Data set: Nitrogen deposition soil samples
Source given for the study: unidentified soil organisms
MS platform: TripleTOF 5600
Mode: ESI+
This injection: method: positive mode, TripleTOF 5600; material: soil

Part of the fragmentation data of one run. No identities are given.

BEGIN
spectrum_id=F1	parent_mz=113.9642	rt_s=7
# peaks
{44.022, 8} / {45.019, 34}
{54.052, 19} / {55.060, 9}
{55.942, 5} / {72.943, 100}
END

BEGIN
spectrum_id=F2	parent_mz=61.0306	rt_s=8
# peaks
{43.022, 100} / {44.021, 10}
{44.998, 10}
END

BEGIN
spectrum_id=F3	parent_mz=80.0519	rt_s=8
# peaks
{50.021, 8} / {51.028, 14}
{52.024, 2} / {52.035, 2}
{53.008, 2} / {53.043, 29}
{78.039, 15} / {80.054, 100}
END

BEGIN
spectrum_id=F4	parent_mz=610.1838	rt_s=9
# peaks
{221.077, 6} / {281.054, 30}
{341.009, 7} / {355.070, 100}
{400.988, 36} / {610.180, 30}
END

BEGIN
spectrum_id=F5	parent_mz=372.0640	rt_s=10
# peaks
{46.066, 5} / {73.047, 65}
{251.976, 24} / {268.003, 100}
END

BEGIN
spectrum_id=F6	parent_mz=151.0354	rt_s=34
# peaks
{66.022, 13} / {68.984, 100}
{86.994, 5} / {110.009, 35}
END

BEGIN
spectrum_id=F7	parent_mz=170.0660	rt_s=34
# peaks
{66.020, 14} / {68.983, 100}
{69.981, 8} / {82.012, 6}
{86.993, 52} / {110.009, 24}
{111.009, 6} / {129.045, 4}
END

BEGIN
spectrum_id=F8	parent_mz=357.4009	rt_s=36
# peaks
{84.960, 28} / {140.917, 60}
{158.923, 11} / {170.928, 27}
{198.942, 17} / {214.919, 100}
{344.871, 9}
END

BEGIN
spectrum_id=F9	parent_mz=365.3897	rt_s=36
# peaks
{84.959, 21} / {140.918, 46}
{158.931, 13} / {170.926, 18}
{214.917, 100} / {344.868, 6}
{344.890, 9}
END

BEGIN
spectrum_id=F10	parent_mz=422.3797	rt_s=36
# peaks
{84.960, 12} / {140.917, 19}
{170.928, 26} / {214.920, 100}
{214.945, 5} / {215.924, 5}
{344.881, 51}
END

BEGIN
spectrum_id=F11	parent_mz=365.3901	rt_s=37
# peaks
{84.960, 26} / {112.923, 8}
{140.918, 44} / {158.929, 10}
{170.925, 20} / {214.913, 100}
END

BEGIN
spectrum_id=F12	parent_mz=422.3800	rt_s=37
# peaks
{84.961, 8} / {140.918, 22}
{170.928, 12} / {214.918, 100}
{344.879, 45} / {345.881, 6}
END

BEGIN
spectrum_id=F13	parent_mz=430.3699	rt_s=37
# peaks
{84.960, 7} / {140.916, 46}
{158.925, 10} / {170.928, 22}
{182.918, 5} / {210.911, 11}
{214.918, 100} / {282.905, 5}
{344.879, 50}
END

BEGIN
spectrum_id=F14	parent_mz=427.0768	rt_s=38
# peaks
{98.975, 43} / {110.975, 12}
{124.991, 11} / {140.985, 15}
{143.000, 14} / {144.980, 6}
{152.989, 5} / {158.996, 36}
{170.996, 18} / {182.996, 79}
{201.006, 29} / {231.018, 5}
{243.017, 76} / {261.027, 100}
{321.049, 22} / {381.072, 61}
{399.083, 5} / {427.076, 59}
END

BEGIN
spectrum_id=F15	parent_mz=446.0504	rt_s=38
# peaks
{98.975, 38} / {110.977, 36}
{124.987, 31} / {140.984, 26}
{182.994, 75} / {183.970, 44}
{189.972, 64} / {196.944, 50}
{198.973, 35} / {204.978, 22}
{208.942, 27} / {213.976, 45}
{219.981, 44} / {228.982, 28}
{234.988, 55} / {240.984, 24}
{243.017, 36} / {249.995, 39}
{264.990, 30} / {270.991, 38}
{272.985, 38} / {280.014, 41}
{310.012, 44} / {319.018, 30}
{340.017, 100} / {370.045, 24}
{400.041, 34} / {400.052, 25}
END

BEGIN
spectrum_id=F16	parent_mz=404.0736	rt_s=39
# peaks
{98.975, 30} / {104.977, 6}
{110.975, 12} / {111.989, 8}
{128.986, 10} / {134.989, 28}
{140.984, 16} / {143.990, 8}
{145.049, 6} / {149.991, 86}
{158.996, 13} / {164.993, 10}
{170.998, 24} / {180.001, 100}
{186.003, 15} / {189.007, 15}
{196.945, 9} / {201.006, 25}
{210.013, 18} / {210.025, 7}
{231.018, 27} / {240.022, 66}
{249.033, 11} / {261.039, 7}
{270.035, 38} / {291.037, 52}
{321.045, 11} / {381.073, 38}
END

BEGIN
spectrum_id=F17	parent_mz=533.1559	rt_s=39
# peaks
{85.029, 8} / {97.029, 5}
{98.975, 5} / {127.039, 5}
{145.050, 6} / {158.997, 9}
{170.997, 4} / {182.032, 12}
{182.997, 7} / {191.038, 13}
{200.043, 9} / {201.011, 4}
{219.017, 9} / {231.020, 7}
{243.016, 12} / {261.030, 16}
{263.062, 4} / {272.063, 19}
{279.037, 7} / {281.069, 36}
{321.047, 8} / {362.096, 100}
{381.069, 29} / {441.086, 7}
{533.160, 9}
END

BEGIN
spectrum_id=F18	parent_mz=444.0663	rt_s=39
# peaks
{98.976, 38} / {110.976, 6}
{124.991, 4} / {140.987, 10}
{143.002, 8} / {158.997, 43}
{170.997, 19} / {182.996, 39}
{201.008, 25} / {219.017, 3}
{221.990, 3} / {231.018, 4}
{243.018, 50} / {261.028, 60}
{264.005, 5} / {279.039, 3}
{282.014, 28} / {321.049, 17}
{381.073, 24} / {444.067, 100}
END

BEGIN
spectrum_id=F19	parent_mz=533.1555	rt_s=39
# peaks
{85.029, 7} / {98.976, 5}
{127.040, 4} / {143.017, 8}
{145.050, 6} / {158.998, 11}
{170.996, 7} / {182.032, 11}
{182.997, 8} / {191.038, 16}
{200.044, 6} / {201.007, 7}
{219.018, 8} / {231.017, 4}
{243.020, 11} / {261.027, 17}
{272.063, 27} / {279.037, 6}
{281.070, 45} / {321.049, 6}
{362.097, 100} / {381.069, 24}
{441.092, 5} / {533.156, 4}
END

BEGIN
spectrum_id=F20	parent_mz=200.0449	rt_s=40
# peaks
{56.966, 7} / {68.967, 10}
{69.036, 5} / {71.952, 9}
{81.036, 9} / {82.979, 4}
{85.028, 14} / {98.975, 100}
{110.974, 18} / {136.988, 7}
{170.992, 9}
END

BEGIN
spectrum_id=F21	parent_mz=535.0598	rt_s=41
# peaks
{365.106, 100} / {444.071, 15}
{445.060, 14}
END

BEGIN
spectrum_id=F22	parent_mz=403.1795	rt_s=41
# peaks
{61.031, 7} / {61.045, 22}
{69.035, 10} / {85.031, 100}
{91.040, 8} / {97.028, 10}
{98.977, 6} / {99.048, 17}
{109.026, 18} / {115.040, 18}
{127.040, 42} / {145.049, 91}
{163.061, 64} / {171.001, 15}
{227.038, 9} / {241.018, 40}
{245.048, 22} / {247.046, 32}
{325.109, 10}
END

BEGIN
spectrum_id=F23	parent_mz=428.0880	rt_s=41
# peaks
{127.024, 17} / {139.027, 27}
{140.990, 14} / {143.019, 39}
{145.993, 11} / {155.022, 31}
{167.018, 37} / {172.011, 7}
{176.001, 49} / {182.993, 5}
{185.028, 36} / {206.020, 36}
{227.041, 37} / {228.050, 6}
{230.016, 6} / {243.022, 12}
{244.016, 15} / {245.052, 80}
{248.027, 58} / {266.039, 51}
{305.076, 33} / {365.095, 47}
{382.071, 20} / {428.085, 100}
END

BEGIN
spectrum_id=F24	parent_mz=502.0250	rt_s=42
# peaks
{156.933, 35} / {156.946, 8}
{158.997, 39} / {183.956, 84}
{201.010, 23} / {216.963, 5}
{243.018, 41} / {243.977, 51}
{258.966, 11} / {261.026, 16}
{318.980, 44} / {346.002, 43}
{365.099, 56} / {381.073, 73}
{439.020, 21} / {444.060, 100}
{466.056, 67}
END

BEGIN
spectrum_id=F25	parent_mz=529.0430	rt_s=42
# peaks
{183.952, 17} / {203.053, 7}
{243.975, 9} / {261.027, 14}
{282.016, 6} / {285.994, 7}
{346.015, 17} / {365.107, 100}
{466.047, 64} / {529.042, 12}
END

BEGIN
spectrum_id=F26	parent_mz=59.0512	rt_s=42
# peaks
{41.038, 9} / {42.015, 5}
{43.020, 100} / {44.025, 5}
END

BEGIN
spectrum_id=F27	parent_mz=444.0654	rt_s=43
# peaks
{98.975, 26} / {110.972, 4}
{124.989, 4} / {140.985, 3}
{143.001, 5} / {152.987, 2}
{158.995, 31} / {170.995, 8}
{173.012, 2} / {182.995, 24}
{201.007, 15} / {213.004, 2}
{219.016, 4} / {231.013, 2}
{243.019, 36} / {261.028, 44}
{282.011, 23} / {321.047, 11}
{381.072, 24} / {444.067, 100}
END

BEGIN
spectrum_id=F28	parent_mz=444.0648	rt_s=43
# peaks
{98.976, 31} / {110.976, 7}
{124.991, 3} / {140.988, 6}
{143.000, 9} / {152.981, 3}
{158.996, 43} / {170.996, 18}
{182.996, 38} / {201.006, 22}
{221.993, 5} / {231.019, 3}
{243.018, 47} / {261.030, 45}
{279.040, 2} / {282.015, 23}
{282.037, 2} / {321.050, 16}
{381.069, 28} / {399.064, 4}
{444.066, 100}
END

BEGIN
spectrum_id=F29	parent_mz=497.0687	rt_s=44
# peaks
{158.997, 23} / {170.995, 10}
{183.002, 16} / {243.018, 33}
{261.028, 34} / {282.015, 6}
{381.076, 25} / {417.050, 12}
{444.062, 100} / {444.087, 25}
END

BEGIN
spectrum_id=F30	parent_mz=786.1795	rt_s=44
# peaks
{261.028, 6} / {321.043, 8}
{381.062, 4} / {381.076, 8}
{444.064, 100} / {723.189, 11}
{786.182, 46}
END

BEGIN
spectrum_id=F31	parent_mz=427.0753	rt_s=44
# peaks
{98.976, 56} / {112.990, 4}
{124.992, 11} / {143.002, 10}
{158.996, 42} / {170.995, 22}
{182.996, 81} / {201.010, 54}
{243.018, 88} / {261.027, 62}
{321.050, 30} / {381.077, 88}
{427.076, 100}
END

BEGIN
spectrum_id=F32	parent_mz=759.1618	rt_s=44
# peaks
{261.033, 32} / {321.045, 8}
{365.102, 8} / {381.069, 51}
{417.067, 13} / {441.088, 5}
{441.109, 14} / {723.174, 100}
END

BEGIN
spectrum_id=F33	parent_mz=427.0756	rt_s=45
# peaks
{98.974, 30} / {98.985, 7}
{110.981, 5} / {127.041, 8}
{140.985, 28} / {144.983, 14}
{158.995, 22} / {171.000, 36}
{182.997, 100} / {201.008, 24}
{243.021, 97} / {261.025, 95}
{273.028, 8} / {321.036, 4}
{321.053, 10} / {381.052, 18}
{381.068, 59} / {427.079, 64}
END

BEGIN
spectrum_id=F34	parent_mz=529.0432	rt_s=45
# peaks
{158.991, 4} / {183.954, 12}
{185.043, 6} / {203.046, 10}
{282.008, 6} / {346.005, 29}
{365.099, 100} / {444.068, 7}
{466.046, 40} / {529.043, 5}
END

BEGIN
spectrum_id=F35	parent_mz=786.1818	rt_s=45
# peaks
{243.016, 8} / {261.023, 14}
{381.070, 12} / {444.038, 8}
{444.066, 100} / {723.188, 16}
{786.178, 25}
END

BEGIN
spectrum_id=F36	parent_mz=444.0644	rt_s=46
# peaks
{98.975, 27} / {110.974, 6}
{124.991, 2} / {140.987, 3}
{143.001, 4} / {152.986, 2}
{158.996, 28} / {170.997, 9}
{182.995, 23} / {201.006, 22}
{219.020, 2} / {221.989, 4}
{231.012, 2} / {243.015, 38}
{261.027, 34} / {264.000, 2}
{282.014, 25} / {321.050, 9}
{381.073, 23} / {444.067, 100}
END

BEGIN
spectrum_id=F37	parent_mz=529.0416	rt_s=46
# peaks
{98.975, 13} / {140.986, 8}
{158.994, 4} / {182.990, 13}
{183.953, 26} / {187.032, 4}
{203.050, 14} / {243.966, 15}
{243.979, 27} / {285.989, 40}
{346.004, 24} / {365.097, 100}
{365.116, 30} / {365.126, 9}
{466.041, 31} / {466.057, 62}
END

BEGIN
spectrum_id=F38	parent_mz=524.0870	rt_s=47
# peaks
{98.981, 7} / {158.995, 21}
{170.997, 6} / {183.000, 8}
{201.007, 7} / {243.021, 28}
{261.022, 19} / {282.001, 5}
{282.017, 6} / {321.060, 10}
{381.059, 5} / {444.071, 100}
END

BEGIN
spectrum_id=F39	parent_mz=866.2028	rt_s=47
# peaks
{261.026, 9} / {365.118, 10}
{444.059, 100} / {444.099, 11}
{524.199, 4} / {786.172, 40}
{786.200, 10}
END

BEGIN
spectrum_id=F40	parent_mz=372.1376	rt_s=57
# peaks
{46.067, 16} / {73.047, 50}
{74.050, 25} / {89.067, 5}
{97.031, 9} / {98.983, 14}
{223.938, 6} / {249.991, 15}
{251.967, 35} / {266.024, 9}
{266.998, 48} / {268.001, 100}
{282.048, 34} / {356.071, 49}
{356.094, 7}
END

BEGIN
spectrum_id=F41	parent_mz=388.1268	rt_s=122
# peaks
{73.044, 9} / {73.050, 6}
{129.059, 12} / {266.999, 100}
{355.078, 89}
END

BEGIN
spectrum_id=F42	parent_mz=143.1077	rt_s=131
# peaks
{40.973, 7} / {41.045, 5}
{43.022, 23} / {55.059, 8}
{55.941, 8} / {55.960, 35}
{56.965, 4} / {71.053, 5}
{71.953, 52} / {84.961, 61}
{85.070, 8} / {98.971, 4}
{101.950, 100} / {107.087, 12}
END

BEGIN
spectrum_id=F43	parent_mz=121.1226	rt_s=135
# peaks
{41.042, 78} / {43.057, 100}
{77.039, 16}
END

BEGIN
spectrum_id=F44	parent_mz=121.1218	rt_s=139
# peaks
{41.042, 64} / {43.058, 100}
{61.068, 8} / {77.039, 4}
END

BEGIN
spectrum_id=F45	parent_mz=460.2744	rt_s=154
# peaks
{45.038, 25} / {73.032, 81}
{89.058, 67} / {133.086, 70}
{177.112, 74} / {249.132, 8}
{303.096, 37} / {327.198, 19}
{340.121, 39} / {415.237, 32}
{415.258, 54} / {443.249, 100}
END

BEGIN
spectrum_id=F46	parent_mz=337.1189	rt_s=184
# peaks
{81.075, 5} / {84.962, 5}
{91.052, 13} / {119.049, 30}
{134.061, 6} / {146.054, 5}
{147.044, 100} / {162.058, 28}
{173.072, 14} / {174.053, 8}
{191.081, 60} / {214.921, 6}
{231.107, 6}
END

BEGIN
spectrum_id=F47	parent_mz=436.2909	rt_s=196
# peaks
{43.021, 1} / {80.047, 2}
{87.044, 28} / {149.022, 6}
{150.054, 2} / {167.037, 3}
{213.047, 4} / {350.249, 14}
{391.071, 2} / {436.290, 100}
END

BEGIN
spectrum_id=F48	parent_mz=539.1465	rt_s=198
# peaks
{73.051, 35} / {74.050, 13}
{147.066, 22} / {148.064, 28}
{149.066, 19} / {208.029, 4}
{211.101, 18} / {221.083, 29}
{222.082, 18} / {223.076, 36}
{267.011, 5} / {268.025, 5}
{281.047, 10} / {281.055, 72}
{282.048, 77} / {283.056, 100}
{284.051, 98} / {328.963, 22}
{329.966, 22} / {342.024, 31}
{344.040, 6} / {493.214, 27}
{506.098, 41} / {522.128, 21}
END

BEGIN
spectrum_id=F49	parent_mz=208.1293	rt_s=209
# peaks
{45.034, 25} / {46.070, 100}
{77.039, 97}
END

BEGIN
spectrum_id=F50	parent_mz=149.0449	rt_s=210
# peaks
{43.002, 4} / {45.018, 8}
{46.995, 5} / {61.012, 5}
{65.040, 31} / {71.031, 4}
{73.048, 15} / {75.027, 26}
{80.026, 5} / {93.034, 13}
{104.982, 9} / {115.003, 42}
{121.028, 21} / {133.013, 100}
{149.046, 10}
END

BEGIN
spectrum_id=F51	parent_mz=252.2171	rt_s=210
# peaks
{46.068, 100} / {56.968, 5}
{73.027, 5} / {89.059, 4}
{101.062, 6} / {114.951, 9}
{115.953, 5} / {130.928, 7}
{172.996, 12} / {188.964, 7}
{189.972, 30} / {206.002, 8}
{207.986, 8}
END
